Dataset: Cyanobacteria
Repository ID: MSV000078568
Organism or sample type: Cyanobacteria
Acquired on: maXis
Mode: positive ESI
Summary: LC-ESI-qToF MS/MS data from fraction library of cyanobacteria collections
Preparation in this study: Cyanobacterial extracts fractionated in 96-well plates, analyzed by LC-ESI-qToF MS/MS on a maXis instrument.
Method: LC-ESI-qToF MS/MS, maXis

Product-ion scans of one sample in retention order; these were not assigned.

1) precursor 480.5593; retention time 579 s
strong (>30%): 204.032 228.141 243.935 270.337 291.203 302.311 323.211 330.931 395.815 460.458 477.273 478.500

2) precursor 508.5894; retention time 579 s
strong (>30%): 205.850 254.294 256.261 256.297 284.292 284.326 286.805 306.896 437.357 439.136 492.557 501.914 506.369 506.560

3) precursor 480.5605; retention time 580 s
strong (>30%): 129.070 174.154 208.951 237.147 257.305 301.073 385.248 390.814 402.990 443.773 461.488 478.278 478.347 478.497

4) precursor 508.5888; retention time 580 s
strong (>30%): 153.123 158.958 254.285 256.263 256.297 282.306 282.329 284.294 290.070 322.028 383.032 492.552 505.375 506.570

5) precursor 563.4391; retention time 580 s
strong (>30%): 158.968 220.932 226.948 227.952 275.198 294.943 311.219 362.923 367.214 430.908 561.390 561.411
medium (5-30%): 346.086 513.835

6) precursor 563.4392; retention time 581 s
strong (>30%): 158.961 200.929 226.949 226.988 288.925 292.917 311.222 325.239 362.928 430.916 488.763 529.311 547.495 561.396

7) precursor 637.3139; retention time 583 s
strong (>30%): 226.954 362.925 363.915 430.918 491.248 559.265 587.262 588.272 620.304
medium (5-30%): 158.963 459.217 498.907 560.275 619.288

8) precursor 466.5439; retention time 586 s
strong (>30%): 226.953 249.194 280.907 299.680 330.928 371.310 432.812 451.518 463.209 463.283

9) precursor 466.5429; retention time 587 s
strong (>30%): 110.109 135.055 226.252 226.952 242.286 243.283 345.061 349.877 362.951 382.235 384.214 425.260 463.785 464.812

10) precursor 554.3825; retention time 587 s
strong (>30%): 340.355 341.352 551.345
medium (5-30%): 268.300 280.304 282.315 312.339 336.257 371.249 516.786 538.485 550.359 551.614 552.345

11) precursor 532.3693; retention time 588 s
strong (>30%): 530.524
medium (5-30%): 117.096 226.953 273.284 329.248 351.188 367.317 395.234 434.001 465.207 466.225 496.338 530.368 530.847

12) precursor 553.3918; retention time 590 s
strong (>30%): 340.357 508.547 551.328
medium (5-30%): 272.196 280.304 282.311 341.368 479.755 483.371 492.555 511.488 515.388 550.627 551.362

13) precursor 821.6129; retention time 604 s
strong (>30%): 226.948 243.944 265.954 281.104 301.170 404.942 430.926 476.135 510.565 587.779 621.905 706.275 739.302 819.466

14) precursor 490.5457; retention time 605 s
strong (>30%): 147.998 216.921 220.930 235.135 267.293 351.789 354.984 448.802 471.810 473.307 487.505 487.811 488.336 488.836

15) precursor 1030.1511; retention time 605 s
strong (>30%): 522.596
medium (5-30%): 158.963 226.952 243.938 362.928 508.579 523.602 523.662 524.606 554.584 927.822 964.749 1026.698 1027.723

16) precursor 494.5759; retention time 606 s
strong (>30%): 226.950 492.553
medium (5-30%): 208.037 226.904 239.261 240.278 273.202 290.931 326.813 372.161 382.339 398.429 423.149 444.965

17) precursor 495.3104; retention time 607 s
strong (>30%): 226.952 270.310
medium (5-30%): 155.152 200.072 207.255 242.283 310.827 312.323 357.152 362.931 428.241 463.299 478.065 492.558

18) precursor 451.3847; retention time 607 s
strong (>30%): 120.871 189.017 240.898 261.022 300.835 413.270 414.263 422.040 449.211 449.287

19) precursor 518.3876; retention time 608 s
strong (>30%): 305.130 361.191 451.375 473.319
medium (5-30%): 249.068 270.282 270.314 306.130 362.191 417.258 452.375 474.321 516.360 516.510

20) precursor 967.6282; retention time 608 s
strong (>30%): 494.567 495.298 495.566 496.300
medium (5-30%): 226.953 263.132 430.908 496.573 497.304 497.579 498.309 498.511 499.354 865.286

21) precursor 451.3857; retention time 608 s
strong (>30%): 236.942 249.921 334.020 381.312 383.138 413.269 414.277 449.237
medium (5-30%): 292.863 310.827 336.279 387.153 419.249 449.302

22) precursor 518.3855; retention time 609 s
strong (>30%): 305.134 361.193 451.376 473.316
medium (5-30%): 165.053 249.066 270.313 285.842 306.135 307.803 362.195 417.257 452.385 474.326

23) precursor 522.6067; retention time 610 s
strong (>30%): 270.317 451.374 452.383 456.842 520.580
medium (5-30%): 214.150 252.884 305.134 375.140 388.846 449.245 464.523 499.723 520.526

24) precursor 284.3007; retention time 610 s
strong (>30%): 100.076 140.147 145.009 148.917 190.003 200.866 201.047 204.070 222.870 254.297 261.080 264.127 266.278 267.245

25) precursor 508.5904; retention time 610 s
strong (>30%): 50.964 200.952 214.212 239.239 255.293 256.264 256.295 284.300 284.330 314.801 350.335 357.298 466.187 492.552

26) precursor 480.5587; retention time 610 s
strong (>30%): 188.022 218.106 240.271 242.284 256.299 257.303 270.328 320.861 321.864 337.367 370.804 413.268 476.478 478.418

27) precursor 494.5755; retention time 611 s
strong (>30%): 226.950 242.286 243.288 270.317 491.420 491.526 492.247 492.546 492.553
medium (5-30%): 221.935 231.733 312.187 312.320 398.457

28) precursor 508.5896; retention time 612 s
strong (>30%): 172.109 221.031 254.284 256.266 256.297 272.036 282.306 284.294 293.787 301.167 305.134 321.193 477.300 506.564

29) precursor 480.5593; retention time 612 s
strong (>30%): 116.053 172.115 243.307 246.056 256.312 269.063 367.237 385.240 413.268 413.717 415.009 439.429 441.295 478.361

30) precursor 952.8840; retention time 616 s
strong (>30%): 494.565 495.569
medium (5-30%): 226.950 228.963 252.871 274.203 322.350 496.578 497.578 498.522 498.958 503.257 524.829 553.909

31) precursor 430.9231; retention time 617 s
strong (>30%): 226.951
medium (5-30%): 110.120 158.967 172.088 182.893 221.858 223.134 240.858 263.129 293.207 308.879 311.304 429.267 429.318

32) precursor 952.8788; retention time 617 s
strong (>30%): 494.566
medium (5-30%): 134.099 158.958 226.950 239.939 252.280 320.861 336.927 387.243 388.850 444.856 495.565 496.572 498.531

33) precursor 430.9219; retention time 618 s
strong (>30%): 226.952
medium (5-30%): 158.963 184.892 193.041 227.957 252.878 265.118 293.210 311.302 320.870 428.290 429.167 429.237 429.314

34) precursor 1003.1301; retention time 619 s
strong (>30%): 494.564 495.565
medium (5-30%): 226.952 380.925 388.856 403.315 456.841 458.848 467.408 495.497 496.568 510.611 618.427 647.405

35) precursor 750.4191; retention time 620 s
strong (>30%): 709.378 710.382 711.383 712.382
medium (5-30%): 226.953 233.132 287.318 693.347 713.390
weak (<5%): 446.886 475.007 495.580 708.375 711.507

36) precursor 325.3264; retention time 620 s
strong (>30%): 284.295
medium (5-30%): 95.085 118.060 137.133 155.083 161.134 190.970 253.166 266.286 267.079 267.290 285.188 285.299 294.282

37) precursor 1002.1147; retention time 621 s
strong (>30%): 494.564 495.567
medium (5-30%): 226.951 362.925 456.840 459.840 480.558 495.444 496.570 497.581 522.604 730.848 933.780 999.729

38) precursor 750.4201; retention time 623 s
strong (>30%): 709.380 710.382 711.380
medium (5-30%): 226.951 494.571 712.380 713.386
weak (<5%): 158.963 315.049 362.926 490.535 522.602 693.361 709.497

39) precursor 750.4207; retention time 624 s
strong (>30%): 709.381 710.384 711.378
medium (5-30%): 712.383 750.410
weak (<5%): 226.953 447.903 474.907 494.568 679.752 685.810 693.343 694.351 713.380

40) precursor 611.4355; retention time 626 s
strong (>30%): 158.961 200.950 226.953 270.973 313.225 315.187 362.925 456.832 504.540 601.915 607.391 608.755 608.939 609.084

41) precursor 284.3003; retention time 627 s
strong (>30%): 97.098 112.113 222.249 237.160 244.162 261.894 266.293 270.073

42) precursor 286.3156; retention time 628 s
strong (>30%): 284.295 286.311
medium (5-30%): 113.057 125.093 146.995 153.994 202.005 216.900 217.199 223.810 245.879
weak (<5%): 268.301

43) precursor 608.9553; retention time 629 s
strong (>30%): 226.955 228.960 301.219 329.247 440.154 510.557 521.602 577.375 577.609 606.341 606.640 607.292 607.354 608.949

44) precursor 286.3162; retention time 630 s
strong (>30%): 284.293
medium (5-30%): 106.956 115.961 137.101 144.099 180.879 184.881 217.122 233.873 243.886 246.016 268.296 269.306 284.129

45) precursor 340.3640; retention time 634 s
strong (>30%): 121.099 123.113 130.158 169.190 236.083 265.258 270.309 273.179 276.727 300.170 337.803 338.109 338.237 338.343

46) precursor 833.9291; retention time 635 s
strong (>30%): 226.953 494.565 495.568
medium (5-30%): 300.208 362.926 430.918 480.551 496.569 497.587 524.825 566.889 702.859
weak (<5%): 478.540 494.368

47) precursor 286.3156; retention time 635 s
strong (>30%): 268.304 284.296
medium (5-30%): 74.039 184.889 185.076 214.218 217.874 220.939 225.217 243.907 267.284

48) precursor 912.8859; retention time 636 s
strong (>30%): 494.568 495.570
medium (5-30%): 226.953 430.911 496.578 522.586 909.651
weak (<5%): 158.971 200.954 320.879 362.929 442.308 494.373 524.620

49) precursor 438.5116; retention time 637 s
strong (>30%): 185.889 214.247 215.258 242.275 283.320 288.922 301.166 315.143 357.139 371.165 372.169 406.713 435.260
medium (5-30%): 301.001

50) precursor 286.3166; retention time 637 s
strong (>30%): 75.086 115.968 184.886 216.914 220.862 242.879 243.888 245.061 262.187 268.296 284.294 284.329
medium (5-30%): 261.913 267.912

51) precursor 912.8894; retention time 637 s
strong (>30%): 494.565 495.568
medium (5-30%): 226.951 227.950 430.905 496.572 515.885 522.593 523.590 910.624
weak (<5%): 294.937 432.911 439.153 494.314

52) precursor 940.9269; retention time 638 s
strong (>30%): 522.595 523.600
medium (5-30%): 226.952 227.950 283.954 293.207 401.936 430.917 438.504 439.507 520.595 524.612 634.881 937.681

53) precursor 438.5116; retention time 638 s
strong (>30%): 149.133 240.907 242.287 244.943 270.317 286.316 327.065 341.253 346.790 371.156 379.763 388.850 400.187 435.353

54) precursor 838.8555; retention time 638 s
strong (>30%): 226.951 430.908 566.881
medium (5-30%): 58.032 158.965 195.001 242.925 307.188 362.922 446.881 495.570 502.882 610.719 702.860

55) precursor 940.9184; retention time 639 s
strong (>30%): 522.594 523.598
medium (5-30%): 226.949 265.964 430.912 437.161 438.500 461.838 468.793 494.577 498.886 507.884 524.592 770.848

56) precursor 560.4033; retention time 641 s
strong (>30%): 125.024 144.925 193.091 216.923 226.944 293.101 296.337 422.879 424.944 427.080 501.375 553.154 557.361 557.435

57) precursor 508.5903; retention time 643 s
strong (>30%): 253.726 256.265 258.278 270.322 284.301 286.313 328.773 331.185 398.068 434.266 441.293 488.515 492.544 506.530

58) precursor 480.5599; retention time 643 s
strong (>30%): 107.981 122.103 191.215 217.962 226.947 242.287 254.281 284.283 343.134 371.156 412.871 441.298 444.077 478.753

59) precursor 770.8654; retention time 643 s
strong (>30%): 226.950
medium (5-30%): 158.965 184.076 227.952 260.893 362.858 362.926 430.909 473.078 495.568 498.900 502.155 502.828 566.885

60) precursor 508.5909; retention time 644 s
strong (>30%): 256.263 284.292 506.525 506.556
medium (5-30%): 158.968 256.295 256.323 260.893 265.851 282.313 307.901 441.297 442.291 443.303

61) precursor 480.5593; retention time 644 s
strong (>30%): 441.294 464.515 477.306
medium (5-30%): 128.953 184.978 256.294 329.301 368.749 370.295 388.093 389.699 404.043 442.522 478.466

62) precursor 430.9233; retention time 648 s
strong (>30%): 226.953
medium (5-30%): 158.964 227.952 228.954 320.867 362.931 429.323
weak (<5%): 94.073 156.985 265.967 296.831 366.276 428.238 429.232

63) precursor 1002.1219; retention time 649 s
strong (>30%): 494.567 495.567 496.578
medium (5-30%): 158.967 226.953 320.861 362.925 386.869 496.551 512.843 585.875 702.857 817.829 838.839

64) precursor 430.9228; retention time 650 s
strong (>30%): 226.951
medium (5-30%): 158.963 184.897 227.954 252.877 294.937 320.862 362.922 364.921 388.859
weak (<5%): 158.888 187.913 294.210 363.930

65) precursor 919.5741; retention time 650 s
strong (>30%): 226.954
medium (5-30%): 158.961 200.960 242.919 315.204 456.857 496.551 519.279 522.597 524.824 533.256 564.272 789.986 902.583

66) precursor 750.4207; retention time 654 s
strong (>30%): 709.382 710.385 711.381
medium (5-30%): 226.955 693.354 712.387
weak (<5%): 362.924 494.568 495.573 653.311 713.378 746.847 750.415

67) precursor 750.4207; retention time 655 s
strong (>30%): 709.381 710.383 711.380
medium (5-30%): 693.351 712.385
weak (<5%): 158.967 226.952 362.933 494.558 694.344 695.342 710.134 713.388

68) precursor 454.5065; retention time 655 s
strong (>30%): 144.983 202.223 216.923 230.240 251.816 253.882 258.282 270.974 320.220 338.366 402.305 436.481 447.148 452.516

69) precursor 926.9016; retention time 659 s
strong (>30%): 226.952 494.564 495.568
medium (5-30%): 320.858 362.925 456.818 488.940 496.573 497.568 508.576 790.972 923.005 923.045 924.009

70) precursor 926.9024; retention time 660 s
strong (>30%): 494.566 495.574
medium (5-30%): 158.962 216.923 226.953 258.943 362.927 426.144 430.904 456.845 626.930 791.902 922.017 923.031

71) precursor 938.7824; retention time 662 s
strong (>30%): 226.952 522.596 523.606
medium (5-30%): 158.963 166.077 227.289 362.926 397.783 430.916 455.319 498.911 509.600 558.220 566.890

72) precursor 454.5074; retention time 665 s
strong (>30%): 452.520
medium (5-30%): 184.892 198.221 226.253 226.952 227.264 252.878 320.863 421.390 421.509 436.504 437.732 452.369 452.778

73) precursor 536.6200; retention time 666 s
strong (>30%): 536.612
medium (5-30%): 108.084 254.294 284.334 320.854 336.928 441.297 453.781 453.825 521.582 533.336 534.438 534.559 534.605

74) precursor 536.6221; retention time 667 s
strong (>30%): 200.955 219.104 267.271 268.298 270.312 282.321 284.327 334.956 453.786 456.773 521.584 533.487 533.570 534.567

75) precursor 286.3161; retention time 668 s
strong (>30%): 106.089 136.068 144.104 146.126 177.114 216.920 222.775 227.886 231.230 263.995 268.261 284.289
medium (5-30%): 284.337

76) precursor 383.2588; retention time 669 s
strong (>30%): 315.210 342.220 343.222 344.219
medium (5-30%): 106.919 189.071 202.065 205.097 245.136 246.116 259.145 285.176 318.206 345.220

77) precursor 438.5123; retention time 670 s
strong (>30%): 114.091 184.202 214.247 215.069 233.080 242.283 270.806 301.174 332.138 371.162 372.179 411.243 435.188 436.442

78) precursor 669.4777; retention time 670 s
strong (>30%): 226.952 362.932 430.916 498.900 667.395
medium (5-30%): 152.187 158.970 173.153 228.948 243.176 265.958 330.255 566.892 640.445

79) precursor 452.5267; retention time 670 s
strong (>30%): 158.969 176.000 184.881 214.246 249.924 254.291 271.908 305.172 320.875 385.174 385.229 386.178 413.262 449.249

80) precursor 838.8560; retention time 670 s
strong (>30%): 226.953 430.914 566.887
medium (5-30%): 130.999 158.962 227.964 362.930 371.164 494.563 498.902 634.879 635.875 702.860 770.852

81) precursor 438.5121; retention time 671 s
strong (>30%): 119.083 163.909 174.933 214.253 228.238 229.225 263.161 270.319 286.314 308.757 319.188 321.190 371.155 374.031

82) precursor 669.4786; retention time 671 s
strong (>30%): 137.112 158.963 226.950 294.938 362.923 430.915 666.985 667.409 667.506
medium (5-30%): 298.311 302.180 414.778 572.384 649.701

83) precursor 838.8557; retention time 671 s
strong (>30%): 226.952
medium (5-30%): 158.964 294.944 362.926 430.909 437.167 494.562 498.899 566.890 634.879 636.885 702.863 711.427 770.861

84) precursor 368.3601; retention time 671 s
strong (>30%): 282.316
medium (5-30%): 109.859 184.865 184.884 231.109 252.874 275.041 283.312 283.354 293.218 310.900 326.341 327.347 366.134

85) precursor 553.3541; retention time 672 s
strong (>30%): 497.280 498.284
medium (5-30%): 226.954 282.320 340.358 441.214 465.242 499.290 534.563 550.625 551.350 551.606 551.641
weak (<5%): 492.552

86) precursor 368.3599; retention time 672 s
strong (>30%): 282.316 326.342 327.345
medium (5-30%): 144.102 184.886 283.319 301.208 302.228 308.331 309.333 322.339 326.292 327.192 366.141

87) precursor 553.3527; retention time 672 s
strong (>30%): 497.279 498.281
medium (5-30%): 441.216 550.631 551.350 551.633
weak (<5%): 270.269 271.288 279.059 279.977 497.028 499.282 519.826 551.822

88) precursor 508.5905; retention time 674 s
strong (>30%): 256.256 256.299 282.315 284.296 504.830 506.530 506.566
medium (5-30%): 123.089 240.278 254.286 284.340 329.362 371.130 506.800

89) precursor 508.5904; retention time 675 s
strong (>30%): 234.849 254.280 256.259 256.300 257.264 270.307 282.312 306.889 371.168 371.204 439.149 440.138 492.542 506.547

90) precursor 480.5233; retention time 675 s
strong (>30%): 480.518
medium (5-30%): 256.263 258.271 342.873 436.497 441.297 462.528 478.292 478.527
weak (<5%): 252.773 293.177 307.151 313.324 433.280

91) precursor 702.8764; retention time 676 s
strong (>30%): 158.963 226.951 362.929 430.914
medium (5-30%): 227.956 293.170 294.939 494.574 497.865 498.893 566.890 669.465 669.960 699.491
